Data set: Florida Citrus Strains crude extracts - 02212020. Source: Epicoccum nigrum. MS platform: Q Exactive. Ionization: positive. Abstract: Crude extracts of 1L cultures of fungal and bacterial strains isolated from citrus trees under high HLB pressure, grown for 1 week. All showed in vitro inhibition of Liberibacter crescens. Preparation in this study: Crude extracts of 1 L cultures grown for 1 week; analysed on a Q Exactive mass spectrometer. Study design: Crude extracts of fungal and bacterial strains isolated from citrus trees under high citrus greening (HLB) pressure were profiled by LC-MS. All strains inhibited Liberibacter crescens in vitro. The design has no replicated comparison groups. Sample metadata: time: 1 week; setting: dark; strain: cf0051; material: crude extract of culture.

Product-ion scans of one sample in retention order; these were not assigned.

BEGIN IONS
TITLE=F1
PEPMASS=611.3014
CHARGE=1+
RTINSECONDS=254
173.0553 9
205.0817 4
217.0816 4
249.1079 30
261.1080 20
291.1186 7
293.1341 20
323.1454 4
325.1603 8
337.1606 100
367.1712 3
369.1871 28
455.2011 2
487.2263 12
519.2530 91
549.2636 15
551.2793 24
581.2892 4
END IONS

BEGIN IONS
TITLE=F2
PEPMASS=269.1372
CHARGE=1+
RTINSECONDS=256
81.0707 3
93.0708 3
95.0863 4
107.0862 3
113.0605 3
119.0861 2
121.1017 3
133.1021 3
138.0191 7
163.0733 90
173.1329 3
177.0890 100
206.0818 13
207.0999 15
224.0922 15
233.1544 4
251.1644 3
252.0876 20
END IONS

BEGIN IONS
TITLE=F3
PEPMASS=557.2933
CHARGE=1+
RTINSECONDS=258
151.0733 32
163.0733 54
165.0889 94
177.0890 67
195.0997 100
207.0998 61
209.1151 9
225.1099 11
239.1259 23
253.1412 6
257.1372 5
269.1363 15
271.1525 7
283.1526 17
289.1625 5
301.1627 5
433.2197 7
495.2520 5
END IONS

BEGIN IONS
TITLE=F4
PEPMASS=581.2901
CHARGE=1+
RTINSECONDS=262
249.1078 100
261.1078 43
281.1341 35
293.1340 7
325.1604 9
337.1604 7
519.2527 89
551.2791 6
END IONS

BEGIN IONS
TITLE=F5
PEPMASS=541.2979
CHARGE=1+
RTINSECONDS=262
130.0659 2
150.0557 3
151.0733 88
163.0737 3
165.0891 18
177.0891 100
195.1000 12
197.1153 7
207.0998 80
227.1259 14
239.1269 3
253.1416 7
269.1367 5
282.1325 2
283.1523 44
301.1628 8
END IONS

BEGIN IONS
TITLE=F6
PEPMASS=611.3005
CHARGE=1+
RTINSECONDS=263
205.0813 3
217.0815 2
249.1079 98
261.1079 63
281.1342 55
293.1342 38
323.1451 5
325.1608 16
337.1604 30
367.1712 3
369.1865 6
487.2284 3
519.2529 100
549.2626 6
551.2792 32
563.2786 3
581.2908 3
END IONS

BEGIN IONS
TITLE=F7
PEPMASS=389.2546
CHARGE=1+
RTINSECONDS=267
130.0656 1
177.0889 38
207.0996 18
253.1415 2
283.1522 4
389.2521 100
END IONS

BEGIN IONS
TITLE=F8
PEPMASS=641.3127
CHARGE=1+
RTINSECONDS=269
185.0553 3
217.0816 18
249.1078 63
261.1079 74
281.1341 14
293.1341 55
325.1603 8
367.1714 5
455.2002 19
487.2264 43
517.2366 8
519.2528 100
531.2528 27
549.2635 16
551.2790 26
563.2789 10
581.2891 6
593.2888 3
END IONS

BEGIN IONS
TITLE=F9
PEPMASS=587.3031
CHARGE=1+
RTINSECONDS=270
163.0733 100
165.0890 5
177.0890 80
193.0839 4
195.0996 7
207.0997 93
209.1150 7
225.1102 16
239.1259 46
253.1413 4
255.1208 13
269.1366 38
283.1520 7
287.1469 8
301.1627 5
401.1918 5
429.1854 3
463.2291 4
END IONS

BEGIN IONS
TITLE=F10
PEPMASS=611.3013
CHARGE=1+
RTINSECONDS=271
173.0551 3
217.0816 10
249.1079 57
261.1079 33
281.1342 19
293.1342 23
325.1604 8
337.1605 47
355.1710 9
367.1714 4
369.1867 4
455.2000 3
487.2266 19
519.2530 100
549.2642 8
551.2791 18
563.2783 7
581.2890 4
END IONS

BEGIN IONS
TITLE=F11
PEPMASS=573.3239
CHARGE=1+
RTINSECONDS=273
163.0732 6
165.0889 12
177.0889 100
195.0996 16
207.0995 93
227.1255 3
239.1257 6
253.1413 6
269.1361 4
283.1521 72
301.1626 15
315.1784 7
END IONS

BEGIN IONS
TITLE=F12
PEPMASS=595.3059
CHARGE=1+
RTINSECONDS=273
249.1079 31
337.1606 100
369.1870 46
595.3055 29
END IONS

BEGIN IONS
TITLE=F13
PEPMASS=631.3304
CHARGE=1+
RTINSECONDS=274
163.0732 80
177.0890 99
207.0997 100
209.1152 6
223.1309 14
225.1102 8
237.1102 7
239.1260 29
253.1414 12
255.1212 5
269.1366 24
283.1521 20
301.1629 6
399.1764 6
445.2183 5
475.2288 15
505.2399 4
507.2550 4
END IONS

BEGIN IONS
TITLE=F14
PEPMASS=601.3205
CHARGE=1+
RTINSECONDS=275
163.0732 39
165.0891 6
177.0890 100
195.0998 8
207.0997 92
209.1160 4
223.1311 6
225.1101 12
237.1097 2
239.1259 23
253.1418 11
269.1362 14
283.1522 43
301.1628 12
315.1778 4
354.2054 6
475.2284 3
477.2443 3
END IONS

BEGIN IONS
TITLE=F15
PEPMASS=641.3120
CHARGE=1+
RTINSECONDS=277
173.0552 22
217.0817 9
249.1079 26
261.1079 25
279.1187 5
281.1337 7
293.1345 27
323.1452 4
325.1602 16
337.1605 93
369.1870 100
487.2263 23
519.2529 78
531.2528 48
549.2635 15
551.2785 17
563.2797 19
581.2899 9
END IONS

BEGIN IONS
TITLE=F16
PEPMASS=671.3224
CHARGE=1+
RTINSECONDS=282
185.0555 23
217.0817 24
249.1078 60
261.1080 58
291.1183 31
293.1343 49
325.1608 25
337.1604 83
367.1715 58
369.1872 71
487.2254 32
517.2374 36
519.2536 63
531.2529 68
549.2634 100
551.2784 25
561.2644 23
581.2903 33
END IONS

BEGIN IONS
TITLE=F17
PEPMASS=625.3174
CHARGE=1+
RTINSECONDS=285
177.0890 6
187.0709 3
207.0995 6
217.0816 40
249.1078 98
261.1079 24
283.1517 3
293.1341 13
325.1605 3
337.1605 100
367.1710 2
369.1868 37
531.2525 16
563.2791 90
595.3054 38
END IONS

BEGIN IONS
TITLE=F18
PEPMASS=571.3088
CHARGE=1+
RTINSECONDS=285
151.0732 33
163.0732 15
165.0889 36
177.0890 100
195.0997 31
207.0997 86
209.1147 2
223.1311 3
225.1102 5
227.1256 2
239.1258 13
253.1417 9
257.1363 3
269.1364 7
283.1522 47
301.1628 10
509.2704 2
END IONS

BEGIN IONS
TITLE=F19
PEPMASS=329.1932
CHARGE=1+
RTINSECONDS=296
96.0563 3
110.0720 3
150.0780 4
177.0889 18
179.1046 4
180.0886 4
191.1047 57
193.1203 100
207.0997 3
210.0994 2
221.1153 28
223.1309 47
253.1415 9
267.1275 5
285.1672 5
329.1942 87
END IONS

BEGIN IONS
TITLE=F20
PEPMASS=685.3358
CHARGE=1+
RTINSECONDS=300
177.0889 5
185.0552 6
207.0996 5
217.0816 13
249.1079 10
261.1078 11
293.1342 16
325.1603 4
337.1606 100
413.2131 12
499.2262 3
531.2529 79
563.2792 99
575.2794 46
593.2897 11
595.3058 25
607.3057 10
625.3152 3
END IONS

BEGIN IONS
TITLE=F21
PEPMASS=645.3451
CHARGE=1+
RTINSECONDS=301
163.0733 46
177.0890 100
195.0995 4
207.0997 81
209.1153 3
223.1311 6
225.1101 7
237.1102 4
239.1261 10
253.1417 12
269.1366 8
283.1522 37
301.1630 6
329.1945 3
377.2162 3
521.2711 7
END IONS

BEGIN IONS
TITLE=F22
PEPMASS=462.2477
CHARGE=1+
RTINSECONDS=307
118.0662 3
144.0813 6
160.0772 4
163.0733 4
165.0890 100
172.0761 3
179.1186 3
193.0841 3
195.0998 87
207.0980 3
239.1269 3
248.0556 3
271.1523 17
308.1402 5
312.0950 4
330.1062 4
354.1687 20
430.2203 9
END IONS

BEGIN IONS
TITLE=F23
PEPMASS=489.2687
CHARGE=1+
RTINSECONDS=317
163.0732 15
177.0890 100
207.0996 51
229.1203 2
253.1415 15
283.1522 17
287.1263 8
289.1415 8
301.1354 2
317.1371 7
319.1523 10
331.1522 3
333.1682 4
349.1629 6
363.1785 11
393.1892 10
395.2050 5
425.2157 8
END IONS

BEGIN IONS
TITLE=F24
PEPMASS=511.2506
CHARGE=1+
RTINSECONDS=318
121.0653 5
165.1027 10
177.0889 41
207.0997 30
211.0878 5
243.0892 5
283.1531 10
337.1614 16
352.1881 4
359.1801 5
375.2131 4
403.2089 19
417.1853 5
420.1644 7
435.2346 100
447.1980 6
479.2242 85
511.2533 45
END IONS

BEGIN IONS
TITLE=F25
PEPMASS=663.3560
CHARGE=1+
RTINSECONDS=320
163.0732 28
165.0892 4
177.0890 100
195.0996 6
207.0997 100
209.1159 3
223.1310 4
225.1104 5
237.1102 3
239.1260 15
253.1416 14
255.1205 2
269.1365 27
283.1523 59
287.1478 2
301.1626 16
315.1790 3
345.1894 3
END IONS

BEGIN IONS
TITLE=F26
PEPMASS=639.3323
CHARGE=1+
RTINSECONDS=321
165.0890 6
177.0890 9
195.1000 2
207.0997 4
249.1081 7
261.1077 4
281.1347 2
293.1340 11
310.1496 2
325.1604 2
337.1606 25
369.1873 11
381.1863 2
413.2128 5
534.2560 3
575.2811 3
607.3064 5
639.3320 100
END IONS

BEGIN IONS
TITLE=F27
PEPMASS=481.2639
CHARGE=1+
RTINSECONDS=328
89.0601 2
121.0652 3
177.0890 100
193.1209 3
207.0997 80
237.1104 4
248.0564 2
253.1419 10
267.1211 11
269.1383 2
283.1522 44
297.1339 3
301.1635 7
329.1941 7
358.1693 2
359.1718 7
359.2073 2
377.2164 6
END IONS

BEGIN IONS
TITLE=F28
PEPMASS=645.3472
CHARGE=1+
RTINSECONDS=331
163.0732 35
177.0889 100
207.0996 83
223.1308 5
225.1102 4
237.1102 3
239.1258 10
253.1415 11
255.1209 4
269.1365 5
283.1521 34
301.1627 7
329.1944 2
475.2288 3
521.2711 4
END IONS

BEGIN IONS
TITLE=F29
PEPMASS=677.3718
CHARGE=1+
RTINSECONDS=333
163.0733 37
177.0890 100
207.0997 90
209.1155 5
223.1309 7
225.1100 4
237.1102 6
239.1260 15
253.1416 15
255.1203 3
269.1367 7
283.1523 39
301.1630 8
329.1948 3
377.2159 3
475.2288 4
521.2715 8
553.2975 2
END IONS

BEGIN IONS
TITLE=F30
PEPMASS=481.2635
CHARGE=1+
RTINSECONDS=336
169.0762 4
177.0891 100
193.1209 3
207.0997 73
223.1312 3
248.0558 3
249.0601 2
253.1418 19
267.1207 2
269.1374 3
283.1521 47
301.1632 10
329.1952 8
359.2058 4
377.2157 7
END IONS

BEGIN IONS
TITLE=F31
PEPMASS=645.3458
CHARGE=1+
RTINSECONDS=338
75.0450 3
163.0732 37
177.0890 96
193.1204 5
207.0997 100
209.1152 5
223.1309 11
237.1101 8
239.1259 18
253.1416 13
269.1365 22
283.1522 37
301.1634 9
399.2144 20
445.2176 5
475.2290 13
521.2720 4
551.2841 3
END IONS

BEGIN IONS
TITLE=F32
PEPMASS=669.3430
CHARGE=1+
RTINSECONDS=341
261.1078 26
293.1341 30
325.1605 51
337.1605 100
607.3055 36
639.3320 18
END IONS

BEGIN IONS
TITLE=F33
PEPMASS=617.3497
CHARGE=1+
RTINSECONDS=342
165.0889 62
177.0890 83
193.0841 6
195.0996 82
207.0996 100
209.1155 5
223.1308 27
225.1102 15
237.1102 37
239.1258 19
253.1416 30
255.1210 8
269.1364 16
271.1522 13
283.1521 45
289.1628 6
301.1628 5
313.1627 19
END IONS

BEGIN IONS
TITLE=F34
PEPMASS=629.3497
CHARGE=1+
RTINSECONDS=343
177.0890 100
207.0997 80
253.1416 5
269.1370 4
283.1523 52
301.1629 11
END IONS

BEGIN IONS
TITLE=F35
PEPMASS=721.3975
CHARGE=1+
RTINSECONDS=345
163.0733 13
177.0891 100
193.1207 4
207.0998 94
223.1310 10
237.1102 16
239.1261 4
253.1417 31
269.1371 6
271.1284 3
283.1523 37
299.1841 8
301.1623 5
313.1634 7
329.1943 10
377.2156 3
475.2293 4
597.3235 15
END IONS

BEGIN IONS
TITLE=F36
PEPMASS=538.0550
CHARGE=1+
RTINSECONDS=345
128.9437 10
223.9777 7
249.0669 13
263.0461 11
275.0824 8
277.0618 100
301.0618 9
303.0774 5
316.9995 12
331.9864 8
337.0041 5
344.9944 30
355.0152 29
364.9995 6
383.0101 90
401.0207 29
419.0313 26
449.0242 13
END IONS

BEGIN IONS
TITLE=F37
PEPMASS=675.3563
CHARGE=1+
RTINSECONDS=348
75.0451 2
163.0733 38
177.0891 100
193.1203 3
207.0998 98
209.1153 5
223.1309 8
225.1104 3
237.1106 6
239.1258 17
253.1417 15
269.1368 17
283.1522 41
301.1632 9
329.1949 3
445.2188 3
475.2280 7
551.2797 4
END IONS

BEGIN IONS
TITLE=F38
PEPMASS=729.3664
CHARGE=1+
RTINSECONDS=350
177.0893 11
207.0993 11
261.1090 30
291.1186 8
293.1346 37
323.1452 13
325.1607 15
337.1613 47
355.1703 32
367.1715 100
399.2066 35
575.2773 7
605.2872 34
622.8487 6
637.3171 80
667.3207 8
669.3459 48
681.3470 13
END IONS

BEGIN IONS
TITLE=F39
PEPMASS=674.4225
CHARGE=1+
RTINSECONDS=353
126.0253 8
127.0332 7
185.0989 100
186.1067 10
229.0889 5
230.0967 16
347.1841 11
348.1877 17
349.1917 17
350.1961 9
612.4230 2
630.4323 13
674.4222 12
END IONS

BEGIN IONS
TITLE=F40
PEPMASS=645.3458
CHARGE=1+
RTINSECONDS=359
103.0762 6
161.1178 3
163.0733 14
177.0891 100
207.0998 85
239.1260 6
253.1417 12
269.1366 13
283.1524 49
301.1630 11
END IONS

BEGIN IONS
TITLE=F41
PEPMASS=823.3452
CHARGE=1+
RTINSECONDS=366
134.0608 3
149.0968 16
162.0556 3
204.0663 16
216.0666 10
230.0454 4
230.0810 4
248.0562 100
258.0769 3
296.0930 10
334.1458 2
348.1606 10
350.1744 5
358.1453 6
376.1560 15
394.1663 25
412.1769 77
END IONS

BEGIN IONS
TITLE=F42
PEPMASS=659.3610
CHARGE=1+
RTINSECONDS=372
163.0732 19
177.0888 100
207.0995 79
239.1257 8
253.1414 8
269.1364 8
283.1520 34
301.1625 4
329.1940 2
END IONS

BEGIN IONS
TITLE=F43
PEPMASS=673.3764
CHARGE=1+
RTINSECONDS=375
177.0889 100
207.0996 78
253.1416 5
283.1522 43
301.1627 4
329.1941 2
END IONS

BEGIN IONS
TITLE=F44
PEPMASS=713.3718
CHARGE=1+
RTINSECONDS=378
177.0885 9
207.0996 5
293.1352 2
337.1608 100
369.1870 56
413.2122 5
651.3334 53
683.3586 26
END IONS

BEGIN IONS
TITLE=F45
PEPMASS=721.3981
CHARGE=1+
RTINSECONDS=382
163.0732 22
177.0890 100
207.0997 97
223.1307 3
237.1100 3
239.1259 11
253.1416 16
269.1364 10
283.1522 50
301.1628 11
315.1785 2
329.1943 5
359.2050 5
377.2153 7
597.3246 2
627.3345 3
END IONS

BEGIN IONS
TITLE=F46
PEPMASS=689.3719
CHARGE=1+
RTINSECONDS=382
163.0733 18
177.0890 100
193.1204 2
207.0997 94
223.1313 3
237.1105 2
239.1260 8
253.1417 13
269.1366 9
283.1522 44
301.1630 8
315.1789 2
329.1941 4
359.2052 2
377.2157 4
END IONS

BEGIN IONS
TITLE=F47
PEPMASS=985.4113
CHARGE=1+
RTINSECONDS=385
257.1518 2
351.1206 3
364.1529 3
369.1322 100
382.1639 37
486.1906 19
504.2010 56
END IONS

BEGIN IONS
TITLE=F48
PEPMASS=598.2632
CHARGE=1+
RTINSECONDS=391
162.0555 3
203.1440 4
204.0664 17
216.0664 10
230.0462 5
230.2495 3
246.0783 4
248.0562 100
258.0779 3
296.0937 5
336.1111 3
402.2073 6
412.1913 3
430.2026 9
448.2137 30
466.2241 28
580.2520 8
598.2640 11
END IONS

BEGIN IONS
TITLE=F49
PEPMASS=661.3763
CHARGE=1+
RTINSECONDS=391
163.0731 4
177.0890 100
207.0997 86
239.1258 3
253.1415 5
269.1371 2
283.1523 75
301.1628 8
315.1786 5
END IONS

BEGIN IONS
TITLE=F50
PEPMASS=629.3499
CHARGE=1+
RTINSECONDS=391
177.0890 100
207.0997 82
253.1415 5
283.1523 54
301.1630 7
END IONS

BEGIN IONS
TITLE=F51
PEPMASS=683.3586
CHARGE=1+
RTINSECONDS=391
337.1607 100
369.1870 21
683.3585 19
END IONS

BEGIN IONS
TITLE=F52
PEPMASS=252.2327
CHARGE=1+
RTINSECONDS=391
81.0708 90
83.0864 39
95.0864 100
97.1020 25
109.1019 55
119.0862 31
121.1018 25
123.1175 30
133.1018 44
135.1174 28
137.1330 30
147.1174 31
151.1487 25
161.1331 26
211.1465 32
217.1959 89
235.2065 58
252.2320 92
END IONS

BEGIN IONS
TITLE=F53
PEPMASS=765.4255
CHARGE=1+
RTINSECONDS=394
75.0450 2
163.0732 2
177.0890 100
193.1202 4
207.0997 80
223.1308 9
237.1103 5
253.1415 19
269.1365 4
283.1522 41
301.1628 7
329.1942 14
359.2049 3
377.2156 5
445.2184 3
475.2285 5
END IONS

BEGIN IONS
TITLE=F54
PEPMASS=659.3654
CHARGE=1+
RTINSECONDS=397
177.0890 100
207.0997 79
253.1415 8
269.1366 4
283.1523 50
301.1631 11
END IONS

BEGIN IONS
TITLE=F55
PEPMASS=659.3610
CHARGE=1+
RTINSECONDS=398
163.0728 3
177.0891 100
207.0997 87
253.1418 10
269.1368 6
283.1523 54
301.1628 12
END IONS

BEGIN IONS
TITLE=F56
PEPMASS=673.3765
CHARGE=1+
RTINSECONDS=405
177.0890 100
207.0997 78
253.1416 5
283.1523 44
301.1629 3
329.1946 2
359.2047 2
END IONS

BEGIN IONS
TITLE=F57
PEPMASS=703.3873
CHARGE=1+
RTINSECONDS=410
177.0890 100
207.0997 84
253.1416 6
269.1366 2
283.1523 53
301.1630 8
329.1941 3
359.2047 3
377.2157 4
END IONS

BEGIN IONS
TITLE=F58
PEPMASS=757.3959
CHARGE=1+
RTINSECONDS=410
177.0890 24
207.0998 12
221.1155 5
283.1533 2
305.1329 3
310.1500 3
337.1606 18
367.1716 7
369.1869 6
381.1877 5
399.1976 3
413.2141 7
443.2254 3
590.2822 2
663.3376 2
695.3586 8
727.3848 6
757.3956 100
END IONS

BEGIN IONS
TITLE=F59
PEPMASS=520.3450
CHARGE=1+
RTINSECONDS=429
86.0971 3
184.0737 23
417.2983 22
433.2932 100
END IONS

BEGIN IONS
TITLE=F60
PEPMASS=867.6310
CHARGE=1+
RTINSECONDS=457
81.0713 2
165.0906 2
177.0902 4
184.0753 2
187.1243 3
207.0997 3
209.0817 1
212.1333 3
214.1473 3
267.1873 3
323.2510 6
355.2410 6
365.1962 2
425.2173 16
429.1161 2
437.3202 2
453.3503 21
867.6285 100
END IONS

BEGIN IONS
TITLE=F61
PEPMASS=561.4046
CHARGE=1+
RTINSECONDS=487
151.0985 7
163.0734 33
177.0891 100
193.1208 3
207.0998 54
209.1153 2
239.1261 12
253.1418 27
269.1366 13
283.1523 9
315.1789 7
437.3251 5
END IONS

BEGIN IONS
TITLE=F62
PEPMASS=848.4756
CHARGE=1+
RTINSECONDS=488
163.0734 24
165.0894 3
177.0891 100
207.0999 71
216.0664 6
239.1259 4
253.1417 6
269.1368 7
283.1522 31
301.1625 5
355.0711 2
426.1540 3
470.1794 4
658.3385 5
670.3310 2
690.3595 3
END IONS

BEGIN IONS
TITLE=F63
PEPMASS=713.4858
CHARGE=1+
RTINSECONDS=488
87.0926 5
163.0734 4
177.0891 100
207.0997 48
253.1416 5
283.1524 17
497.3620 4
509.3614 3
541.3507 9
553.3519 3
573.3778 10
585.3775 5
605.4043 4
617.4044 6
649.4312 9
681.4579 6
END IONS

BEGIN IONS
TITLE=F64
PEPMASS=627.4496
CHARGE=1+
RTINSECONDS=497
89.0606 3
151.0733 4
165.0890 100
195.0997 73
241.1407 2
271.1522 4
531.3671 7
563.3938 10
END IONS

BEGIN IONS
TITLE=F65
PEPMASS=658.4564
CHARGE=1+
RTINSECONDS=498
173.0604 17
187.0760 45
215.0709 90
217.0866 16
219.0659 17
233.0815 49
243.0660 23
261.0765 33
261.1493 25
263.0922 17
289.1443 100
307.0821 19
317.1393 63
325.0929 20
335.1501 22
363.2175 39
391.2127 79
465.2858 17
END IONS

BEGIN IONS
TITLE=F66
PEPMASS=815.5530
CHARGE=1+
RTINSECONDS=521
89.0609 2
163.0733 5
177.0891 100
207.0997 67
239.1271 2
253.1417 12
269.1373 3
283.1522 40
301.1633 11
315.1782 4
437.3267 9
605.4248 2
END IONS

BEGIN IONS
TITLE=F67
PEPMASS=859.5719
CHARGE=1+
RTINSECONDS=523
89.0609 4
133.0870 2
151.0977 4
177.0891 100
193.1215 5
207.0998 76
221.1169 3
223.1317 5
253.1412 11
269.1383 2
283.1524 46
301.1635 9
329.1944 37
333.3018 8
350.3294 3
377.2170 2
437.3246 2
441.2972 2
END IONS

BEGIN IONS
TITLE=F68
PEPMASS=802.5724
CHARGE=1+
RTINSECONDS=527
257.1182 63
275.1288 44
285.1130 84
303.1237 91
321.1339 38
331.1189 88
331.1906 26
349.1293 82
359.1869 55
367.1414 26
377.1256 42
387.1818 81
395.1350 64
405.1919 64
433.2602 22
451.1975 50
461.2551 100
535.3291 35
END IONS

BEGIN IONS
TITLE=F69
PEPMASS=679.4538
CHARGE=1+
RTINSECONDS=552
269.1370 11
327.0802 9
339.0793 17
381.1257 25
383.1411 12
395.1435 13
437.1894 55
439.2043 15
488.3678 8
493.2522 85
495.2674 21
549.3151 100
551.3329 8
557.4053 11
559.4073 12
605.3775 78
661.4404 78
679.4519 10
END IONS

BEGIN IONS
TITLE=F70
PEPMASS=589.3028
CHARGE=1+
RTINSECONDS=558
87.0924 1
114.9629 1
142.9391 2
195.0606 1
240.8372 1
265.1014 1
469.3519 11
485.3460 1
509.3424 2
528.1310 1
589.2991 100
END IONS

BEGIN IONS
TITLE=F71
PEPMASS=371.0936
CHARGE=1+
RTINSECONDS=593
90.9774 3
95.0862 1
124.0876 45
125.0913 17
148.0876 1
184.0352 1
185.0428 8
217.0150 1
247.1674 1
248.1710 2
261.0754 1
262.0817 5
294.0540 31
371.0936 100
END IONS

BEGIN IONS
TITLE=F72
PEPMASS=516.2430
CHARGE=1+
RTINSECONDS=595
136.9318 4
154.9422 11
172.9529 16
190.9637 5
210.9688 12
228.9793 12
246.9899 3
321.2107 5
339.2222 10
419.1878 3
434.1742 2
457.2037 17
475.2150 100
498.2339 5
END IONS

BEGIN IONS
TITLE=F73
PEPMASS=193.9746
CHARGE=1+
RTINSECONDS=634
82.9344 7
130.0176 4
134.0606 6
135.0454 10
141.9714 14
142.9795 7
151.0128 11
152.0718 5
152.9481 4
153.0278 69
169.0224 26
170.9588 13
170.9743 24
171.0385 100
176.0704 4
181.0340 8
END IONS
